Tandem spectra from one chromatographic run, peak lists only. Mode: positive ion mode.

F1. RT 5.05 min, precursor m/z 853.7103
59.0523=121
117.0911=451
175.1340=880
233.1747=534
291.2193=480
349.2579=311
407.2873=115
407.3073=109
465.3388=112
523.3737=119
541.3913=9999
836.6809=3322
853.7072=6581

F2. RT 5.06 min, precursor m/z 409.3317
71.0871=2967
149.0235=5114
149.0939=2610
151.0738=9999
165.0908=5667
177.0892=2438
191.1060=4020
219.1346=2785
233.1590=2742
251.1680=3659
293.2162=5565
307.2223=2998
391.3232=3553
392.2915=4524

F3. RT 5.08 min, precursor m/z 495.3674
59.0623=346
97.0300=257
125.0610=732
141.0609=221
153.0551=3086
153.0916=387
390.9676=309
413.2646=227
418.0392=319
419.3506=9999
419.3856=541
434.9346=233
477.3498=748
495.3639=5268

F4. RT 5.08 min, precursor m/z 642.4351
105.0708=1216
195.0379=384
313.2654=368
385.3056=408
430.3844=259
430.4008=414
448.4066=1039
505.3425=599
623.4162=312
625.3007=583
625.3385=1644
625.4059=9999
625.4517=541
642.4445=4536

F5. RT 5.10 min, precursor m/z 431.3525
71.0897=111
116.9681=1550
134.9795=601
165.0936=179
167.0694=1352
195.0368=7748
207.0977=144
237.0838=9999
413.3428=118
414.3262=118
431.3556=7655

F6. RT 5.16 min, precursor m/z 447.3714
59.0631=696
116.9681=1003
134.9780=144
152.9890=134
164.1071=256
165.1125=130
195.0359=6498
202.1261=164
204.1385=230
253.0907=3049
357.2525=405
371.0535=1018
389.0580=612
429.3920=9999

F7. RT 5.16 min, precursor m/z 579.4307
137.0611=1897
205.1244=2287
307.2944=1400
427.3626=2610
428.3608=3542
428.3820=2534
445.3579=1461
475.3731=1393
487.3719=5136
487.3934=3091
503.3711=9999
503.3910=4401
546.4241=1866
579.4359=8276

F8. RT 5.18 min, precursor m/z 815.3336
116.9699=513
184.0779=582
195.0373=8651
219.1743=902
426.9920=435
427.0165=1467
492.4820=440
564.3607=530
603.0221=840
603.0463=926
621.0403=2261
797.0386=525
797.0746=1800
815.3365=9999

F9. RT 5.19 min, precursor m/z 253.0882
59.0631=4387
88.9377=300
114.9529=313
116.9688=7133
134.9786=609
152.9899=254
195.0365=9999
253.0910=1357

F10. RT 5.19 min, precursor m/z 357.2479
71.0860=431
118.9185=418
118.9255=628
162.9487=2915
222.0237=1334
236.2361=1377
239.0010=593
240.0338=892
256.9623=615
264.2723=416
340.3291=1297
340.3554=3608
348.2466=4570
357.2510=9999

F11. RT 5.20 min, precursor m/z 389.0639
116.9684=2995
134.9793=435
152.9897=201
195.0367=9999
329.0072=131
371.0534=2337
389.0670=779

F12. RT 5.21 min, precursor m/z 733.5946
184.0733=3701
673.3866=120
675.5386=9999
733.5956=2152

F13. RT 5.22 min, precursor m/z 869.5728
184.0730=2257
657.5453=108
673.3627=164
675.5439=9999
697.5355=134
749.4878=139
809.4986=132
833.4588=256
869.5728=1711

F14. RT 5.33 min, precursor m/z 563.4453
59.0621=1714
59.0722=561
165.0896=235
195.0302=2295
368.3680=701
369.0388=351
435.3855=1525
563.4377=9999

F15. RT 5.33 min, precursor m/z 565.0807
116.9697=296
195.0371=2527
234.9417=115
268.9467=109
310.9948=636
329.0078=1055
353.0348=115
353.0591=257
369.8729=144
371.0536=9999
565.0842=804

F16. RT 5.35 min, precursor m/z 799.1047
217.0181=5236
219.1723=307
393.0588=274
411.0455=9999
444.2211=1054
587.0573=1073
605.0779=3056
605.1119=538
650.4207=353
680.4296=871
723.5439=496
740.4332=439
781.0812=612
799.1108=2594

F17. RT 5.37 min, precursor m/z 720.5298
100.1113=520
184.0727=661
262.2541=226
280.2651=167
500.4792=1115
518.4797=376
518.5018=562
621.3092=310
621.3800=310
654.4041=159
662.5195=304
680.4432=536
690.9981=948
720.5318=9999

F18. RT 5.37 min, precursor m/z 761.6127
184.0741=2381
185.0787=666
186.0812=212
219.1749=1243
664.4575=300
680.4330=188
685.5663=210
688.3834=269
702.5584=1085
703.5588=9999
723.5316=652
731.5260=402
744.4214=175
759.1176=310

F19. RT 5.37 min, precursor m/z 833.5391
179.1075=1348
184.0732=316
217.1589=573
219.1741=4311
235.1697=1247
346.1770=864
362.1700=642
524.2758=304
564.3415=1648
592.2604=334
648.3209=338
782.5288=295
799.5121=766
833.5455=9999

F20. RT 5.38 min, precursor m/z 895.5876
184.0730=2273
701.5585=9999
895.5865=1659

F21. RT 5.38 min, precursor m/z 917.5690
540.4724=502
664.4632=1559
723.5374=9999
917.5738=1351

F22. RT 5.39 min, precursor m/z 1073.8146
428.0050=101
540.4720=1462
582.2515=355
584.2523=178
664.4702=1727
723.5406=9999
724.5413=594
724.5646=638
727.4394=198
778.5034=274
803.5433=208
912.4240=148
1073.8301=4189

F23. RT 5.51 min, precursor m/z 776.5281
184.0730=9999
185.0775=1889
223.0609=1390
266.9991=1415
281.0519=4281
341.0169=3140
355.0693=9533
371.1001=8196
429.0877=4062
445.1199=5232
503.0972=1178
519.1387=1374
593.4455=1102
741.1902=2520

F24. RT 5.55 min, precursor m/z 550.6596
59.0636=9999
100.1138=2170
104.0751=2213
362.3355=8254
491.4165=4806
515.4654=4923

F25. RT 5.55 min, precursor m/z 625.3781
116.9681=983
134.9789=291
152.9902=120
195.0358=9999
237.0822=1130
431.1061=436
431.3465=508
625.3777=5087

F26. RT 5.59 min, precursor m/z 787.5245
184.0743=1114
311.2985=137
311.3247=137
429.3720=129
444.2206=507
503.2865=261
601.5091=825
638.4385=157
668.4075=402
729.5229=273
729.6113=210
769.7609=172
785.0020=174
787.5286=9999

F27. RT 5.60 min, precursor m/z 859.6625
59.0634=92
100.1105=86
184.0732=1188
413.2643=920
469.3648=223
594.4406=167
700.4894=151
718.4513=153
777.5028=111
777.5339=345
799.5164=323
801.6351=129
841.6613=99
859.6570=9999

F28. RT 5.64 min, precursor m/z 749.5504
184.0738=490
185.0781=76
429.3645=113
450.3044=64
502.3368=119
544.5096=110
566.4908=1319
690.4781=1374
691.5637=173
709.4160=106
730.5364=65
731.5681=69
732.5065=105
749.5502=9999

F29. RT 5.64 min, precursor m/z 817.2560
59.0629=791
179.1080=305
184.0751=402
219.1739=1223
220.1756=223
371.0619=172
470.2359=328
730.5357=1100
752.5507=184
758.5714=226
759.5807=273
800.4990=288
800.5280=688
817.2557=9999

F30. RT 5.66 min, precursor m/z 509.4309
59.0631=5229
177.0899=726
195.0382=1504
355.2867=617
390.9647=1617
409.3288=1875
448.9865=1127
449.0357=578
451.0170=695
451.3832=2983
465.3714=705
491.2877=725
492.2978=1543
509.4293=9999

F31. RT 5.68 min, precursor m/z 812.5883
184.0740=1463
626.5336=111
627.5217=373
693.4511=134
752.5131=419
754.5320=9999
812.5865=3755

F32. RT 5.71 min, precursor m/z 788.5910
184.0737=1852
594.4821=204
730.5371=9999
788.5933=2983

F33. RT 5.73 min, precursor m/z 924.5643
184.0751=1006
730.5335=9999
924.5657=2192

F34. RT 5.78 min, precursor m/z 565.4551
59.0637=1484
116.9666=255
177.0919=338
195.0364=2937
294.9993=621
311.0039=559
329.0088=1481
353.0487=385
359.2971=259
371.0546=9999
429.3703=1050
429.4059=385
489.3889=3252
565.4588=3857

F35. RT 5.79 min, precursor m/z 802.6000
203.1440=438
204.1475=185
219.1750=9999
220.1780=6489
567.3593=113
619.4681=285
673.4033=138
729.4621=600
743.4586=291
785.5272=3337
799.9811=181

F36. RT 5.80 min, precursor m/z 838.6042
184.0730=1297
778.5304=101
780.5526=9999
838.6025=1816

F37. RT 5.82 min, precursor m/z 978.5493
116.9687=280
195.0363=9999
461.2060=116
588.2952=164
783.5933=151
784.5455=365
784.5759=693
784.6144=428
814.4958=115
896.5408=121
975.4083=126
978.5443=4804

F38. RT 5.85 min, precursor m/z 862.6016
184.0747=1153
264.2696=892
502.4994=435
520.5095=2396
538.5236=449
682.5615=178
780.5811=104
801.5529=143
802.5484=2289
804.5551=9999
844.6145=2863

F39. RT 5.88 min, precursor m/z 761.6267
184.0745=3254
685.5651=153
701.3210=119
703.5721=9999
761.6229=1234

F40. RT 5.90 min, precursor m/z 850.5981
184.0751=1212
703.5500=148
792.5496=9999
850.6015=1996

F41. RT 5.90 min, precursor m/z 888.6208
184.0743=987
341.3067=165
342.3084=131
627.5311=346
628.5380=1991
830.5687=9999
888.6160=2221

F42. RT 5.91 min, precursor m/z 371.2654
86.1006=351
116.9713=382
118.9199=550
136.9304=236
162.9469=2888
166.0627=390
195.0359=951
222.0244=301
247.2410=317
248.1766=238
264.2705=1752
266.9940=247
362.2613=2922
371.2648=9999

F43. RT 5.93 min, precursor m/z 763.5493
184.0738=2204
185.0762=693
186.0787=301
542.4954=149
666.4863=366
687.5694=205
703.3183=220
703.5497=188
703.5756=511
704.5763=1221
705.5787=9999
725.5475=417
733.5429=148
763.5547=679

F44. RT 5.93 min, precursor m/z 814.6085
184.0740=1564
756.5516=9999
814.6030=1763

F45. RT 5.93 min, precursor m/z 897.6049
184.0735=2043
703.5735=9999
897.6014=1972

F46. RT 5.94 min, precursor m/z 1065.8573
184.0734=1698
520.4891=248
542.4828=352
542.4949=131
666.4835=1828
701.2855=192
703.5736=9999
704.5620=288
704.5955=417
723.2572=130
725.5555=7953
726.5808=304
781.5281=101
1065.8552=2292

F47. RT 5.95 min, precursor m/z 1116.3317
542.4996=399
666.4521=371
666.4788=1680
666.5107=566
667.4849=407
704.5746=436
725.5574=9999
726.5617=2243
726.5913=388
727.5567=1090
803.5372=679
804.5453=1991
1085.3330=451
1116.3297=8739

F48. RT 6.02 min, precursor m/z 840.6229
184.0741=1248
782.5660=9999
840.6146=1579

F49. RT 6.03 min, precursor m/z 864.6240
184.0738=1138
806.5660=9999
864.6182=1800

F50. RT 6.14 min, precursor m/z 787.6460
184.0727=5113
185.0764=246
472.2547=457
478.3312=460
550.3177=214
551.3283=224
604.4855=205
668.4977=518
668.5194=267
727.5687=1931
728.4570=600
729.5884=9999
734.5640=194
758.0037=295

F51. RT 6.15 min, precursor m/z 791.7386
184.0744=1653
185.0769=244
369.3525=736
370.3566=697
404.3888=298
405.3938=271
732.5503=615
733.5566=9999
754.5349=148

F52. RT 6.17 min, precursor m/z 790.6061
184.0739=1897
369.3511=1378
404.3881=412
732.5519=9999

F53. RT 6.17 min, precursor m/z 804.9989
184.0727=9999
185.0741=1537
621.4852=4197
745.4688=2604
745.5076=1528
746.4675=1019
781.5635=835
782.5482=1431
782.5895=1566
783.5480=1149
783.5752=3624
784.5525=1567
784.5923=3211
785.5722=836

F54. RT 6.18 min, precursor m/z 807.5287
86.0983=417
125.0010=1088
166.0634=228
184.0738=9999
184.8511=433
184.8667=181
184.9640=673
185.0763=3739
479.3307=174
496.3377=405
497.3401=429
551.3332=262
624.5051=285
804.9855=2221

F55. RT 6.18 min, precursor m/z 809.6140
125.0005=365
184.0740=9999
185.0767=4135
186.0784=2604
187.0818=318
806.9795=992
807.5660=289

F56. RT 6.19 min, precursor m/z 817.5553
184.0738=2285
185.0789=191
623.5159=170
645.4832=1861
646.4889=161
759.5676=908
769.4770=1997
770.4550=208
806.5665=9999
807.5771=1427
808.5706=823
809.5726=808
810.5657=254
810.5945=256

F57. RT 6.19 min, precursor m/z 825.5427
184.0722=306
367.2019=145
478.3294=1394
514.2908=127
550.3287=1202
551.3334=164
623.4946=595
640.2617=118
697.4180=531
712.2742=225
767.5740=446
785.4541=354
806.5577=663
825.5405=9999

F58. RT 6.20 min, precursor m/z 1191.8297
184.0731=633
732.5447=410
733.5595=381
759.5568=261
770.5717=2279
771.5822=701
806.5672=5224
806.6341=255
807.5726=3520
808.5740=1231
809.5934=417
810.5963=294
828.5449=265
1191.8206=9999

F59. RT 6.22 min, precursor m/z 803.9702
125.0010=127
184.0741=6689
185.0768=647
599.5045=116
621.4841=1376
745.4778=1545
758.5726=147
782.5671=8798
783.5706=9999
784.5732=3352

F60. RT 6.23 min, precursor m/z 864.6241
184.0740=1201
806.5668=9999
864.6198=1627

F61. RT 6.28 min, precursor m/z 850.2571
184.0735=3078
266.9968=1015
281.0473=1335
341.0147=1559
355.0686=5761
371.1055=4148
429.0861=2014
445.1205=1837
478.3347=665
496.3412=722
782.5648=6591
815.1779=578
815.2415=674
850.2450=9999

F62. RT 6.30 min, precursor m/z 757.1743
184.0729=9999
185.0727=754
185.0832=133
186.0721=300
502.3362=328
534.5197=452
755.1114=604
755.5200=671

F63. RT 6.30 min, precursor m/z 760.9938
86.0981=244
125.0003=504
184.0743=9999
185.0771=3649
186.0787=1627
758.1331=424

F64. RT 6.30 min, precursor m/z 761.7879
86.0978=177
125.0001=356
184.0737=9999
185.0766=5059
186.0782=3954
187.0813=606
759.1384=761

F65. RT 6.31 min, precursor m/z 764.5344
253.2534=142
313.2763=122
327.2903=163
340.2865=195
354.2792=102
579.5344=9999
623.5037=8969
764.5294=5566

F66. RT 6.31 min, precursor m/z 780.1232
146.9820=185
184.0737=6155
185.0762=865
186.0797=130
575.5052=506
579.5325=158
597.4815=1672
623.5035=171
721.4752=1968
757.1494=112
758.5674=6865
759.5720=9999
760.5757=5225
761.5781=234

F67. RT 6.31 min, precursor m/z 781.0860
146.9811=1942
184.0729=9999
185.0780=1496
575.5055=1373
576.4977=836
597.4839=6785
598.4838=4824
721.4783=7853
722.4743=5675
758.5710=6866
759.5723=6104
760.5743=8984
761.5812=4829
762.5630=1052

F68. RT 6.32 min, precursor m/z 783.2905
86.0979=331
125.0002=740
166.0633=127
184.0737=9999
184.9626=314
185.0762=3283
496.3376=246
497.3438=226
527.3345=109
600.5038=132
781.0604=1193

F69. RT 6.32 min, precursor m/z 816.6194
184.0739=1599
758.5698=9999
816.6184=1452

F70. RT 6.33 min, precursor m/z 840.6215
184.0734=1286
782.5690=9999
840.6128=1935

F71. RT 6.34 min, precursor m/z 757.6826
86.0977=124
125.0007=298
184.0741=9999
185.0764=368
496.3319=151
756.1401=255

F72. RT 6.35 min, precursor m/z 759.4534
86.0983=480
125.0011=1109
166.0639=238
184.0741=9999
184.8520=546
184.8662=307
184.9639=702
185.0762=3528
479.3308=189
496.3404=472
497.3431=555
503.3308=279
576.5060=370
757.1401=2045

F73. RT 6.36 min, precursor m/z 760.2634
86.0986=289
125.0009=659
166.0637=109
184.0745=9999
185.0773=4166
186.0788=1674
497.3432=146
757.1400=150
758.1384=767

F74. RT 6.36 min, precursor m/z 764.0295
184.0744=122
253.2531=121
327.2904=145
340.2865=158
579.5350=9999
623.5037=6054

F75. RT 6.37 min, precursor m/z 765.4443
579.5357=2697
580.5384=9999
623.5040=443
624.5073=4721
748.5530=140

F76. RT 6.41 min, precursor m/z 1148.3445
184.0727=886
721.4770=450
721.5074=374
746.5389=489
746.5751=962
758.5716=9999
759.5710=1339
759.6041=352
760.5981=439
780.5504=7992
781.5506=1167
784.5707=525
784.6044=414
1148.3357=3139

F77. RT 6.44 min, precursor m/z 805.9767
125.0002=214
146.9817=245
184.0738=9999
185.0758=558
601.5189=483
622.4914=271
623.5013=2337
747.4905=3044
747.5758=3188
781.5559=270
784.5802=5952
785.5875=6777
786.5934=2068
804.0194=163

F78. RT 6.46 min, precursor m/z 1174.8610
184.0744=1133
746.5677=1999
747.5698=788
758.5681=3103
759.5759=1142
780.5513=2240
781.5581=1109
782.5663=1359
784.5795=9999
785.5862=3847
806.5668=5024
807.5698=2556
808.5829=1280
1174.8510=2971

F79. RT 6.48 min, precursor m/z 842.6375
184.0745=1283
782.0766=116
784.5843=9999
842.6343=1496

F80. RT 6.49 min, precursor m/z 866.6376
184.0740=1133
808.5840=9999
866.6349=1827

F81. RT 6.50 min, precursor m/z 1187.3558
184.0738=871
623.5026=348
747.4900=666
758.5680=327
759.5754=313
772.5778=929
782.5657=504
784.5834=9999
785.5839=1398
806.5646=9921
807.5706=1212
808.5828=857
809.5841=287
1187.3635=2676

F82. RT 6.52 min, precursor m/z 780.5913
146.9826=378
184.0740=9128
185.0783=382
575.5041=824
597.4858=2959
625.5198=448
639.5242=822
721.4825=3871
758.5659=9999
759.5677=8805
760.5831=300
778.0640=290

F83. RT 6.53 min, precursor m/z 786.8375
86.0982=294
125.0009=684
184.0745=9999
185.0771=5318
186.0788=2721
497.3436=176
498.3465=134
603.5257=134
772.5843=193
784.0724=1384
784.5858=248

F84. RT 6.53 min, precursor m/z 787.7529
125.0009=305
184.0746=9999
185.0774=4599
186.0788=3275
187.0808=501
772.5820=793
773.5869=831
784.5843=880
785.0714=802
785.5882=895

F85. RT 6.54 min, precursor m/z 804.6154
184.0741=4269
478.3275=295
528.3462=359
529.3446=269
605.5469=283
621.4919=893
676.4396=187
745.4738=1194
746.5683=2772
782.5635=833
783.5690=564
784.5832=9999
785.5893=929
786.6036=245

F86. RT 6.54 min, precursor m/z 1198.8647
184.0742=1143
772.5867=945
784.5905=6938
785.5913=2766
786.5887=1488
792.5840=942
793.5789=970
793.6080=934
796.5811=956
806.5697=9999
807.5662=3586
808.5849=2558
830.5698=2311
1198.8500=8564

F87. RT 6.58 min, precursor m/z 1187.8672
184.0742=1376
758.5649=600
766.5729=1979
767.5822=951
772.5878=2176
773.5873=1013
782.5753=743
784.5847=9999
785.5879=4506
806.5685=5473
807.5732=3149
808.5863=3364
809.5922=1537
1187.8567=6806

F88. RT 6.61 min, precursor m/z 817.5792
184.0740=3290
185.0781=422
632.5634=202
676.5335=100
757.5497=249
758.5638=836
759.5723=9999
808.5841=681
809.5987=418
810.6031=226

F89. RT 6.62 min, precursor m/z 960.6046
184.0729=1055
766.5740=9999
960.5944=2571

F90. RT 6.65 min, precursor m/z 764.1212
184.0732=299
327.2907=160
340.2863=129
579.5347=9999
581.4829=181
623.4996=316
705.4810=1284
756.5458=103

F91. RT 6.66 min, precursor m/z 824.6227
184.0745=2333
185.0760=158
766.5757=9999
824.6132=8588

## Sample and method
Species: Homo sapiens
Sample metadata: time: about 3 weeks, before tenth ECT; treatment: electroconvulsive therapy; material: blood plasma; method: QTOF positive mode; clinical group: treatment-resistant depression
Project: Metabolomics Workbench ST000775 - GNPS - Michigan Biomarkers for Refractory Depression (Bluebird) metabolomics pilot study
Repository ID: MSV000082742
